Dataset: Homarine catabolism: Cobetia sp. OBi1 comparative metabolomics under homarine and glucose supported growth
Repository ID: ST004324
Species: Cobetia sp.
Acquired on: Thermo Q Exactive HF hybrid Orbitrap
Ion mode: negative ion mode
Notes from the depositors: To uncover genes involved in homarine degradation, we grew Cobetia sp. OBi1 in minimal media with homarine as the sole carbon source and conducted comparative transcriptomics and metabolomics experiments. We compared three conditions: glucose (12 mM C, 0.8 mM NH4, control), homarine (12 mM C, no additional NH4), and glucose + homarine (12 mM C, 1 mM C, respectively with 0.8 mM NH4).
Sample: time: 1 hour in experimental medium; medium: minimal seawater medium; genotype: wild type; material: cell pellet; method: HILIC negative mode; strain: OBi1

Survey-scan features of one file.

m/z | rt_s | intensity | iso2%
134.071 | 324 | 9.3e4 | -
116.024 | 324 | 7.5e4 | -
164.082 | 324 | 3.8e4 | -
94.962 | 324 | 3.7e4 | -
204.088 | 324 | 3.6e4 | -
123.019 | 324 | 3.2e4 | -
152.046 | 324 | 3.1e4 | -
163.062 | 325 | 2.1e5 | -
159.067 | 325 | 1.6e5 | -
177.077 | 325 | 1.1e5 | -
160.051 | 325 | 5.6e4 | -
119.024 | 325 | 5.2e4 | -
173.046 | 325 | 5.0e4 | -
134.972 | 326 | 3.6e4 | -
156.943 | 326 | 3.5e4 | -
103.014 | 326 | 2.9e4 | -
227.079 | 329 | 4.1e4 | -
269.249 | 330 | 3.6e4 | -
185.154 | 331 | 3.2e4 | -
76.987 | 334 | 1.4e5 | -
171.067 | 334 | 1.1e5 | -
140.062 | 334 | 5.0e4 | -
190.073 | 334 | 3.9e4 | -
202.073 | 334 | 3.2e4 | -
98.955 | 334 | 3.1e4 | -
140.045 | 334 | 3.0e4 | -
61.027 | 335 | 4.7e4 | -
99.044 | 336 | 3.4e4 | -
404.131 | 337 | 5.3e4 | -
140.985 | 337 | 1.4e5 | -
141.000 | 337 | 1.3e5 | -
187.062 | 337 | 3.5e4 | -
88.987 | 337 | 3.1e4 | -
91.039 | 338 | 2.3e5 | -
61.017 | 338 | 1.3e5 | -
113.023 | 338 | 1.1e5 | -
185.154 | 338 | 3.1e4 | -
61.009 | 340 | 2.9e4 | -
219.044 | 340 | 2.9e4 | -
147.067 | 341 | 1.3e5 | -
